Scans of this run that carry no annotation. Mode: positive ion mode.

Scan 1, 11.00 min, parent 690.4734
mz,intensity
111.124,116
123.038,127
129.073,99
219.210,109
313.277,129
377.085,95
419.254,92
549.488,999
549.587,95
550.495,382

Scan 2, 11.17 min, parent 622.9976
mz,intensity
331.955,145
351.958,125
393.969,220
413.978,185
415.972,176
455.985,221
475.993,234
477.989,399
540.006,999
558.016,452

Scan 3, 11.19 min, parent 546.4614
mz,intensity
103.123,577
115.073,568
142.081,507
177.159,738
205.088,467
231.137,492
237.107,537
528.480,999
529.467,542
544.332,778

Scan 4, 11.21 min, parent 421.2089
mz,intensity
146.978,259
164.990,126
221.054,332
284.048,100
304.227,112
321.142,999
323.157,121
333.133,131
375.290,96
378.243,95

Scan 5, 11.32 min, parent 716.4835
mz,intensity
99.083,84
141.090,95
153.019,102
237.215,80
265.247,109
275.196,82
537.520,76
575.502,999
576.500,318
577.521,119

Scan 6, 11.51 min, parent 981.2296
mz,intensity
149.044,207
167.054,311
225.044,290
239.094,546
295.096,237
299.064,999
355.069,541
360.030,259
429.086,589
503.110,240

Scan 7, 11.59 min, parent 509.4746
mz,intensity
123.091,87
254.248,862
255.247,108
271.274,107
281.296,133
282.278,999
283.280,121
299.300,153
310.308,75
507.320,113

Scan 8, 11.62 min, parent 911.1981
mz,intensity
103.078,50
147.102,61
554.005,999
555.011,112
577.513,38
643.063,45
660.033,39
686.082,75
800.541,42
894.218,44

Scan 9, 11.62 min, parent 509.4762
mz,intensity
155.063,84
240.120,62
253.261,134
254.247,999
255.250,105
271.271,218
279.196,59
281.303,134
282.277,872
299.300,86

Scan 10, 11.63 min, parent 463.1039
mz,intensity
207.033,109
223.063,513
225.041,824
227.023,180
227.041,120
281.053,162
285.008,202
299.059,999
300.060,356
301.062,139

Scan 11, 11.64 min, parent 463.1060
mz,intensity
207.028,149
223.064,607
225.042,942
226.039,210
227.022,224
281.052,303
285.009,182
299.062,999
300.063,407
301.065,142

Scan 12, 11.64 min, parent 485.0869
mz,intensity
223.060,635
225.043,933
225.058,947
226.044,372
226.068,243
227.044,707
299.064,442
300.060,351
301.058,999
302.059,372

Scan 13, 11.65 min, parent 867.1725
mz,intensity
99.048,49
103.076,121
343.225,47
365.184,45
486.111,44
487.119,44
554.007,999
555.005,76
556.007,43
686.124,46

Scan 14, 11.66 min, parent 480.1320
mz,intensity
223.063,734
224.062,178
225.043,911
226.042,91
227.045,88
281.050,150
285.013,117
299.061,999
300.062,238
301.056,119

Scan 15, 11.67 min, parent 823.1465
mz,intensity
103.075,58
147.099,90
169.083,55
343.222,75
369.175,55
553.941,62
554.010,999
555.007,223
686.081,102
821.458,80

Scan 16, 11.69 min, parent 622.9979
mz,intensity
331.953,156
393.970,275
413.980,157
415.972,137
455.987,207
457.982,130
475.992,232
477.988,342
540.005,999
558.015,359

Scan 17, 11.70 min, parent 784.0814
mz,intensity
103.123,421
169.083,999
185.084,428
211.093,386
225.080,393
229.104,989
286.165,862
287.160,400
554.013,698
781.531,403

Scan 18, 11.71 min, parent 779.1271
mz,intensity
103.016,110
141.049,79
147.101,148
223.097,64
299.061,105
355.062,86
554.006,999
555.010,183
556.009,107
777.535,258

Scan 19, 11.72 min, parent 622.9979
mz,intensity
331.955,107
393.967,268
413.973,141
415.973,150
455.987,178
475.996,179
477.990,406
540.006,999
541.008,122
558.018,332

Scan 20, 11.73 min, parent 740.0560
mz,intensity
164.009,231
170.091,187
185.077,419
202.082,205
214.980,175
232.996,247
242.140,999
243.138,348
554.000,306
556.012,311

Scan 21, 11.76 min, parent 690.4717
mz,intensity
121.104,87
149.135,71
153.104,74
280.258,95
313.273,140
375.210,80
381.287,81
549.484,999
550.490,280
554.012,471

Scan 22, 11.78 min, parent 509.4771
mz,intensity
253.265,48
254.247,765
255.248,77
271.271,89
281.296,153
282.279,999
283.280,150
299.304,99
310.308,62
507.312,45

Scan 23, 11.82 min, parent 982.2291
mz,intensity
167.056,432
225.042,375
239.092,789
299.061,940
300.063,365
355.069,999
359.028,533
415.035,420
429.090,650
503.107,377

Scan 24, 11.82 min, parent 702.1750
mz,intensity
223.063,412
225.043,196
285.010,309
299.062,673
355.069,999
356.070,241
357.066,190
359.031,508
371.097,167
429.088,245

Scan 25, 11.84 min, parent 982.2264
mz,intensity
167.055,391
225.044,303
239.095,647
299.061,999
355.070,644
356.070,232
359.032,511
415.041,271
429.088,510
503.105,244

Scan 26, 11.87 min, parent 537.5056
mz,intensity
95.080,52
281.291,120
282.280,999
283.027,106
283.280,189
299.300,125
310.312,83
461.273,136
485.303,56
534.355,41

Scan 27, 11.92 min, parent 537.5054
mz,intensity
211.096,26
254.245,36
281.291,176
282.278,999
283.280,216
299.061,24
299.304,184
300.312,48
310.308,40
461.283,41

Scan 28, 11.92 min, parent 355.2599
mz,intensity
109.101,719
139.048,701
193.079,564
235.110,807
237.105,999
253.104,682
280.178,583
297.193,564
310.204,788
338.235,583

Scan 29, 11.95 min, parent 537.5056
mz,intensity
223.061,25
237.073,30
254.250,52
281.294,150
282.278,999
283.029,26
283.283,158
299.305,224
310.308,49
461.272,22

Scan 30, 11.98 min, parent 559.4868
mz,intensity
123.047,472
138.071,367
223.064,596
227.045,447
281.044,407
285.008,425
301.057,407
357.066,999
517.285,661
518.279,657

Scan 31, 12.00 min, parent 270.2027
mz,intensity
98.063,122
112.077,67
126.089,64
140.107,289
166.996,53
167.115,169
168.101,670
207.144,219
225.159,999
226.144,123

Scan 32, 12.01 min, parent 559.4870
mz,intensity
197.078,406
223.064,526
224.064,395
225.055,741
227.054,716
285.018,459
286.996,503
300.062,448
301.069,530
357.066,999

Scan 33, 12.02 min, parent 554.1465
mz,intensity
223.062,949
224.064,222
225.042,812
281.052,162
285.008,581
299.060,879
300.061,173
303.019,168
355.070,999
356.067,354

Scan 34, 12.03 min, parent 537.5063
mz,intensity
223.065,45
254.249,39
281.293,136
282.279,999
283.279,193
285.008,46
299.060,42
299.304,168
310.308,39
355.067,69

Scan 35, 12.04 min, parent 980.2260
mz,intensity
167.055,396
225.042,339
239.093,801
299.060,999
300.062,332
355.069,813
356.070,281
359.025,691
415.032,263
429.088,711

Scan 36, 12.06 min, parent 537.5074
mz,intensity
254.246,52
281.295,140
282.278,999
283.282,200
299.304,137
300.305,39
310.305,28
311.313,24
355.066,26

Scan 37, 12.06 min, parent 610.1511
mz,intensity
167.055,268
221.079,149
239.094,474
285.010,310
299.061,514
303.020,194
344.976,151
355.070,999
356.069,333
418.993,184

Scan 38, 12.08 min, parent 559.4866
mz,intensity
139.082,372
225.033,406
226.058,503
237.114,481
303.071,341
357.062,999
375.269,354
517.289,453
556.467,326
557.433,487

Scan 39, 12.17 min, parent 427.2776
mz,intensity
99.042,384
161.093,388
171.016,999
204.147,351
298.163,364
325.116,414
364.221,595
365.225,388
382.239,471
425.282,598

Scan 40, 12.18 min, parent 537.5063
mz,intensity
254.248,29
281.294,154
282.278,999
283.283,206
299.304,145
300.308,40
310.311,39

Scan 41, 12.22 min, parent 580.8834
mz,intensity
117.097,460
215.140,398
233.179,855
281.298,779
282.282,634
299.303,999
313.200,496
343.221,502
351.215,426
537.536,696

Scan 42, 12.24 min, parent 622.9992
mz,intensity
331.953,164
393.974,220
413.976,177
415.964,203
455.987,253
475.994,232
477.987,462
540.006,999
541.015,152
558.016,366

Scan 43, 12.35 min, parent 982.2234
mz,intensity
167.055,322
225.043,360
239.093,781
299.060,827
355.068,999
356.067,277
359.026,643
415.037,298
429.088,630
503.103,383

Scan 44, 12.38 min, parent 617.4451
mz,intensity
207.088,50
209.143,52
223.081,48
229.919,52
279.161,46
540.006,79
559.518,999
560.520,299
561.519,119
615.578,439

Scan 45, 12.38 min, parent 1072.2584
mz,intensity
299.063,359
300.062,219
355.072,999
356.066,229
359.028,210
371.099,541
373.093,243
430.086,157
431.085,150
445.118,260

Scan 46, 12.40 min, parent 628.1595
mz,intensity
223.064,636
225.042,579
285.009,354
299.060,643
303.020,193
355.068,999
356.068,372
357.070,187
359.027,299
371.100,236

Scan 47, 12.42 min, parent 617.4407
mz,intensity
203.037,79
231.053,102
290.247,77
475.988,91
519.279,83
540.017,172
558.012,131
559.518,999
560.520,378
615.580,554

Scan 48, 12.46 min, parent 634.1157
mz,intensity
225.056,548
287.010,151
300.084,136
301.056,391
302.066,222
355.073,171
356.072,161
357.068,999
358.065,402
359.064,139

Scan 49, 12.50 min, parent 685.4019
mz,intensity
121.040,912
138.136,868
140.907,817
182.049,758
222.988,773
233.108,788
329.159,788
357.146,832
377.251,999
682.277,839

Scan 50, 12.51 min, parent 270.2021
mz,intensity
98.059,137
126.089,86
140.105,185
167.117,189
168.103,473
169.107,57
207.149,251
225.159,999
226.159,249
227.145,72

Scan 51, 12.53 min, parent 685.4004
mz,intensity
95.087,369
133.086,329
166.100,418
177.089,352
497.274,398
559.290,365
597.287,451
609.394,999
682.613,352
683.273,498

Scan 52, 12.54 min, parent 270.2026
mz,intensity
98.060,116
126.090,139
140.106,177
167.117,138
168.101,454
179.114,64
180.115,53
207.151,189
225.159,999
226.144,220

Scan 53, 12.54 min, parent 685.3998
mz,intensity
132.990,670
173.111,428
223.068,461
237.120,493
441.229,432
448.249,559
496.277,637
591.298,530
609.397,999
683.307,608

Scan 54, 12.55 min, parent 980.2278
mz,intensity
225.043,287
239.095,716
299.061,957
355.068,999
356.072,360
359.030,600
415.034,276
429.089,667
430.084,287
503.107,319

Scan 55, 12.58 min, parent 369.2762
mz,intensity
101.062,641
163.085,773
179.071,999
179.117,597
194.115,723
229.045,654
253.129,622
349.170,578
367.204,936
367.252,748

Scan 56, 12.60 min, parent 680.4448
mz,intensity
439.201,210
495.264,999
496.267,305
551.329,886
552.334,411
607.386,552
608.392,245
609.393,75
663.449,390
664.455,241

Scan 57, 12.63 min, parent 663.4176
mz,intensity
136.061,122
383.143,233
439.204,305
440.200,128
495.266,999
496.270,283
551.327,623
552.335,151
607.394,262
608.388,123

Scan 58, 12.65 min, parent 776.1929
mz,intensity
167.057,196
223.064,449
285.013,168
299.060,506
355.071,999
356.072,323
359.029,493
371.102,335
372.099,185
445.119,169

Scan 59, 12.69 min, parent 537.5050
mz,intensity
207.096,24
281.294,192
282.277,999
283.281,278
295.056,23
299.305,118
300.314,28
310.307,29
311.329,29
461.273,25

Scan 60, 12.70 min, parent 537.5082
mz,intensity
123.040,27
207.093,27
254.245,73
281.295,87
282.278,999
283.280,134
299.305,138
300.303,26
310.314,50
461.273,31

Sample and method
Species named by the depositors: Colostethus panamansis
MS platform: maXis
Run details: setting: ventral skin; medium: R2A broth; extract: ethyl acetate
Project: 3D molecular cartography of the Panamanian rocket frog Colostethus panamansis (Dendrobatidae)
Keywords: Colostethus panamansis, 3D molecular cartography, skin-associated bacteria
MassIVE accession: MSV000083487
